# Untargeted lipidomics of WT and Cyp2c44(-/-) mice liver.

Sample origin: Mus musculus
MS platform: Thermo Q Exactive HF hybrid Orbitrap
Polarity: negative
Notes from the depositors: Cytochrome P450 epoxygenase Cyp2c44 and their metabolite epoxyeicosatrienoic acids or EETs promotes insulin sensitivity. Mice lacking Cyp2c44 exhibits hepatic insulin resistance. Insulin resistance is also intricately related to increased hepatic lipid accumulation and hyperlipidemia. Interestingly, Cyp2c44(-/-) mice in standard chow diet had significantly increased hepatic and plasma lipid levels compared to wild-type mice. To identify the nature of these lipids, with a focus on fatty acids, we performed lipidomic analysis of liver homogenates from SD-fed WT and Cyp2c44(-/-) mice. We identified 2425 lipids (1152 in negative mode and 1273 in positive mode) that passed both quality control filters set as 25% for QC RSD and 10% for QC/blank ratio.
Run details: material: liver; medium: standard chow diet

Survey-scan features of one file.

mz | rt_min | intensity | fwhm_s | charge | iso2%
761.5820 | 8.65 | 8.4e5 | 3 | - | -
1506.0501 | 8.65 | 6.7e5 | 8 | 1 | -
814.5970 | 8.65 | 3.3e5 | 4 | - | -
687.4996 | 8.65 | 2.6e5 | 4 | - | -
1536.1039 | 8.65 | 2.3e5 | 7 | - | -
719.6577 | 8.65 | 1.3e5 | 6 | - | -
600.5223 | 8.65 | 1.2e5 | 4 | - | -
842.5936 | 8.67 | 1.1e6 | 6 | 1 | 14
922.5796 | 8.67 | 4.7e5 | 6 | 1 | -
846.5657 | 8.67 | 1.8e5 | 7 | 1 | -
751.5351 | 8.67 | 1.7e5 | 5 | - | -
635.5972 | 8.67 | 1.4e5 | 3 | - | -
1475.0886 | 8.67 | 1.3e5 | 3 | - | -
213.6491 | 8.68 | 8.3e5 | 5 | 2 | -
213.6556 | 8.68 | 4.6e5 | 5 | - | -
213.8998 | 8.68 | 4.3e5 | 5 | - | -
1562.1185 | 8.68 | 2.8e5 | 3 | - | -
213.9063 | 8.68 | 2.6e5 | 5 | - | -
1534.1148 | 8.68 | 2.1e5 | 3 | - | -
1501.1064 | 8.68 | 1.2e5 | 5 | - | -
201.1451 | 8.70 | 5.1e5 | 6 | 2 | -
1588.1540 | 8.70 | 4.5e5 | 5 | 1 | -
201.3959 | 8.70 | 2.3e5 | 5 | - | -
1508.1100 | 8.70 | 1.9e5 | 3 | - | -
1484.0986 | 8.70 | 1.5e5 | 3 | - | -
201.4019 | 8.70 | 1.5e5 | 5 | - | -
1510.1112 | 8.70 | 1.0e5 | 6 | - | -
1538.1395 | 8.72 | 1.1e6 | 5 | - | -
892.6074 | 8.72 | 5.4e5 | 9 | 1 | 18
1540.1484 | 8.72 | 4.7e5 | 6 | - | -
201.1510 | 8.72 | 3.2e5 | 6 | - | -
872.5630 | 8.72 | 2.0e5 | 5 | - | -
805.6685 | 8.72 | 1.9e5 | 5 | - | -
1590.1686 | 8.74 | 1.3e6 | 5 | 1 | 48
812.5441 | 8.74 | 1.0e6 | 7 | 1 | -
862.5609 | 8.76 | 4.1e5 | 5 | - | -
207.6552 | 8.76 | 3.7e5 | 6 | - | -
207.9058 | 8.76 | 1.8e5 | 7 | - | -
1447.1044 | 8.76 | 1.1e5 | 6 | - | -
1558.0868 | 8.78 | 1.3e6 | 4 | 1 | 77
698.5140 | 8.78 | 9.3e5 | 5 | - | -
207.6489 | 8.78 | 6.1e5 | 6 | - | -
881.6129 | 8.78 | 4.0e5 | 5 | - | -
810.5658 | 8.78 | 3.3e5 | 5 | - | -
1527.1194 | 8.78 | 3.2e5 | 6 | - | -
207.8996 | 8.78 | 3.1e5 | 6 | - | -
864.6130 | 8.78 | 2.8e5 | 6 | - | -
820.5608 | 8.78 | 2.5e5 | 5 | 1 | -
725.5330 | 8.78 | 2.5e5 | 9 | - | -
762.5436 | 8.78 | 1.9e5 | 5 | - | -
827.6261 | 8.78 | 1.9e5 | 5 | - | -
863.5661 | 8.80 | 1.2e6 | 5 | 1 | 20
838.5604 | 8.80 | 1.0e6 | 7 | 1 | -
608.5265 | 8.80 | 6.3e5 | 5 | 1 | -
1497.1387 | 8.80 | 6.0e5 | 5 | - | -
801.6123 | 8.80 | 3.7e5 | 5 | - | -
300.9682 | 8.80 | 3.1e5 | 14 | - | -
650.4965 | 8.80 | 2.9e5 | 5 | - | -
1499.1397 | 8.80 | 2.8e5 | 5 | - | -
700.5275 | 8.80 | 2.7e5 | 5 | - | -
572.4804 | 8.80 | 1.8e5 | 6 | - | -
801.5651 | 8.82 | 5.6e5 | 4 | - | -
736.5290 | 8.82 | 5.2e5 | 6 | - | -
766.1628 | 8.82 | 3.9e5 | 6 | - | -
880.5312 | 8.82 | 3.1e5 | 4 | 1 | -
1572.1133 | 8.82 | 2.7e5 | 9 | - | -
767.9444 | 8.82 | 2.6e5 | 6 | - | -
214.1530 | 8.82 | 1.2e5 | 7 | - | -
700.5578 | 8.82 | 1.1e5 | 8 | - | -
1484.0720 | 8.84 | 1.4e6 | 4 | 1 | -
889.5809 | 8.84 | 1.0e6 | 6 | 1 | -
690.5081 | 8.84 | 7.0e5 | 5 | 1 | -
814.5604 | 8.84 | 4.3e5 | 5 | 1 | -
915.5977 | 8.84 | 4.2e5 | 6 | 1 | -
1541.1334 | 8.84 | 3.0e5 | 5 | - | -
1528.1272 | 8.84 | 2.7e5 | 9 | 1 | -
800.5613 | 8.84 | 1.5e5 | 5 | - | -
1574.1177 | 8.84 | 1.4e5 | 4 | - | -
1435.0644 | 8.84 | 1.4e5 | 4 | - | -
1460.0714 | 8.85 | 1.0e6 | 4 | 1 | -
1518.0866 | 8.85 | 5.2e5 | 4 | 1 | -
1516.1348 | 8.85 | 3.6e5 | 4 | 1 | -
1454.8747 | 8.85 | 3.4e5 | 4 | 1 | 45
1545.1056 | 8.85 | 2.2e5 | 5 | 1 | -
762.5667 | 8.88 | 1.3e6 | 4 | 1 | -
840.6135 | 8.88 | 1.0e6 | 4 | 1 | 16
663.6297 | 8.88 | 1.0e6 | 7 | 1 | 10
1524.1021 | 8.88 | 6.8e5 | 4 | 1 | 53
737.5368 | 8.88 | 6.5e5 | 7 | 1 | -
1542.1504 | 8.88 | 6.0e5 | 7 | - | -
1548.1080 | 8.88 | 3.5e5 | 8 | - | -
631.6031 | 8.88 | 1.8e5 | 6 | - | -
679.6240 | 8.88 | 1.5e5 | 11 | - | -
777.6123 | 8.89 | 1.4e6 | 5 | 1 | -
1520.1059 | 8.89 | 1.3e6 | 5 | 1 | 43
1494.0918 | 8.89 | 1.2e6 | 3 | 1 | 46
815.6310 | 8.89 | 7.6e5 | 5 | - | -
1550.1167 | 8.89 | 5.0e5 | 6 | - | -
1562.1152 | 8.89 | 4.9e5 | 3 | 1 | -
840.5740 | 8.89 | 3.5e5 | 7 | 1 | -
